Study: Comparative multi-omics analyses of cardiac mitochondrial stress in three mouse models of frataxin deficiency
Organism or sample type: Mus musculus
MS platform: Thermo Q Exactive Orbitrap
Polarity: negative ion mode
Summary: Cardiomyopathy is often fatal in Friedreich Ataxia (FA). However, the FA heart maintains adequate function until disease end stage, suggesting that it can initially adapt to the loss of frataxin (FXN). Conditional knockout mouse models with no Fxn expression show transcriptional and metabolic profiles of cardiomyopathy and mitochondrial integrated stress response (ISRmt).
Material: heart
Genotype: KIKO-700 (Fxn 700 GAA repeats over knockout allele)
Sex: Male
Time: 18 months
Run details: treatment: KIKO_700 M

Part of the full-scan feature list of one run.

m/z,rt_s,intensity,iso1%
165.040,617,3.9e5,6
135.971,617,3.5e5,-
155.002,617,2.9e5,-
135.030,619,3.5e6,4
167.021,619,1.4e6,5
292.036,620,9.8e5,7
124.007,623,2.4e8,-
117.019,623,1.3e6,-
206.010,623,2.3e5,-
116.035,625,5.8e5,-
127.006,625,2.8e5,-
87.009,626,4.6e5,-
124.013,627,1.2e6,-
124.017,627,3.1e5,-
124.020,627,2.2e5,-
124.197,627,1.8e5,-
119.035,628,2.4e6,-
79.957,628,1.6e6,-
88.004,628,1.0e6,3
123.998,628,3.7e5,-
936.601,628,2.3e5,67
811.587,628,1.5e5,-
749.080,629,1.3e6,19
124.007,630,3.5e8,0
249.022,630,4.0e7,4
125.010,630,8.0e6,-
499.051,630,5.6e6,11
125.007,630,2.5e6,4
624.065,630,2.0e6,16
125.004,630,1.2e6,9
874.094,630,1.0e6,34
999.108,630,5.0e5,-
374.036,630,4.7e5,-
250.020,630,3.6e5,-
79.957,632,1.9e6,-
270.076,632,7.1e5,13
146.059,632,4.4e5,-
145.067,632,3.8e5,-
403.555,632,3.1e5,-
145.055,632,2.9e5,-
106.981,632,2.1e5,-
124.011,633,2.7e6,11
127.051,633,1.9e6,-
124.000,633,5.4e5,-
124.016,633,3.9e5,-
109.041,633,3.6e5,-
874.595,633,1.5e5,88
145.062,634,5.5e7,6
133.052,634,2.7e5,-
125.035,634,1.9e5,-
88.040,635,1.3e6,-
88.004,635,1.1e6,-
130.087,635,4.3e5,-
89.024,636,1.0e7,-
112.999,636,3.5e5,-
128.035,639,8.3e6,-
119.976,640,1.5e5,-
89.024,642,9.1e6,-
103.040,642,4.3e5,6
271.004,643,5.5e5,-
468.139,643,3.2e5,20
110.036,643,2.4e5,-
74.025,645,3.1e6,-
126.031,645,7.4e5,-
181.038,646,2.6e5,-
787.116,647,4.7e5,27
181.966,647,2.4e5,-
662.101,648,1.8e6,25
540.054,648,8.5e5,18
379.101,648,8.0e5,14
166.029,648,1.6e5,-
131.046,650,7.8e6,5
113.036,650,7.1e5,4
179.056,650,6.4e5,8
114.020,650,5.2e5,5
167.023,650,1.8e5,-
173.009,651,1.0e6,7
698.078,651,1.0e6,27
135.030,651,6.6e5,-
576.030,651,3.7e5,18
133.014,651,2.1e5,-
195.051,652,2.5e6,7
208.934,652,9.6e5,-
145.014,652,4.1e5,7
130.957,652,2.9e5,-
209.030,652,2.7e5,-
99.009,652,2.5e5,-
146.046,652,2.1e5,-
202.978,652,1.5e5,-
74.025,653,3.8e6,2
96.970,653,2.1e6,-
129.019,653,1.6e6,5
191.020,653,1.5e6,6
98.967,653,7.8e5,-
116.035,653,5.8e5,-
87.009,653,5.5e5,-
210.932,653,3.5e5,-
152.872,653,2.3e5,-
125.001,653,2.0e5,-
720.060,653,1.6e5,-
165.040,654,2.1e6,5
134.895,654,1.3e6,-
147.030,654,1.2e6,-
377.085,654,1.1e6,14
225.099,654,8.1e5,9
226.996,654,7.8e5,7
154.062,654,4.5e5,-
136.892,654,4.4e5,-
318.076,654,3.4e5,15
135.971,654,3.1e5,-
161.009,654,1.7e5,-
214.049,656,1.8e6,6
80.917,656,3.4e5,-
78.919,656,2.8e5,-
92.928,656,1.6e5,-
104.035,657,3.0e6,4
423.033,657,1.5e5,-
424.033,658,3.4e5,11
210.065,658,2.7e5,-
305.045,658,1.6e5,-
421.035,658,1.5e5,-
254.015,658,1.5e5,-
131.082,659,4.6e5,-
471.070,659,3.4e5,-
360.087,659,3.4e5,15
561.111,659,1.6e5,16
268.050,659,1.5e5,-
404.014,661,2.8e5,-
425.982,661,1.8e5,-
427.980,661,1.8e5,-
715.100,662,1.7e5,24
521.151,662,1.6e5,22
665.120,663,1.1e6,27
538.083,663,2.6e5,-
124.040,663,1.8e5,-
88.004,664,1.1e6,-
75.009,664,7.1e5,-
112.986,664,4.9e5,-
112.999,664,3.2e5,-
119.035,665,2.5e6,-
299.038,665,2.4e5,-
346.056,667,5.0e7,11
664.117,667,4.9e6,-
693.118,667,4.4e6,24
174.088,667,1.7e6,7
131.082,667,6.2e5,5
126.031,667,5.6e5,-
73.794,667,2.1e5,-
77.016,667,1.9e5,-
445.981,667,1.6e5,17
86.516,667,1.5e5,-
89.024,668,6.8e6,-
87.009,668,5.0e5,-
155.002,668,2.6e5,-
346.073,669,2.6e5,-
428.058,670,2.0e5,18
529.122,670,1.9e5,19
242.080,671,1.6e6,8
168.043,671,8.7e5,5
88.040,671,7.1e5,-
286.060,671,5.8e5,9
122.025,673,2.5e5,10
75.009,674,6.6e5,-
89.024,675,7.1e6,-
653.139,675,1.5e6,26
306.076,677,1.9e7,11
613.160,680,4.6e5,23
328.058,680,3.1e5,13
130.087,681,3.7e5,-
635.142,681,1.5e5,26
112.999,682,3.1e5,-
431.091,682,1.6e5,16
109.004,684,2.5e6,-
195.051,684,1.3e6,7
324.093,684,1.1e6,13
175.025,685,5.6e5,7
87.009,685,5.0e5,-
103.040,685,3.8e5,-
131.035,685,3.5e5,-
155.002,685,3.1e5,-
89.024,686,7.6e6,-
146.038,686,5.5e5,-
130.087,686,3.6e5,-
122.025,686,2.6e5,-
146.054,687,3.4e5,-
196.028,688,1.7e6,5
101.024,688,4.6e5,-
146.000,688,3.6e5,-
102.056,690,2.9e6,5
129.019,690,1.0e6,-
116.035,690,6.1e5,-
112.999,690,3.2e5,-
228.049,690,1.6e5,-
293.099,690,1.5e5,-
146.046,691,1.2e8,6
315.081,691,1.2e6,11
147.030,691,8.2e5,-
112.986,691,4.5e5,-
147.043,691,4.5e5,-
168.027,691,2.3e5,-
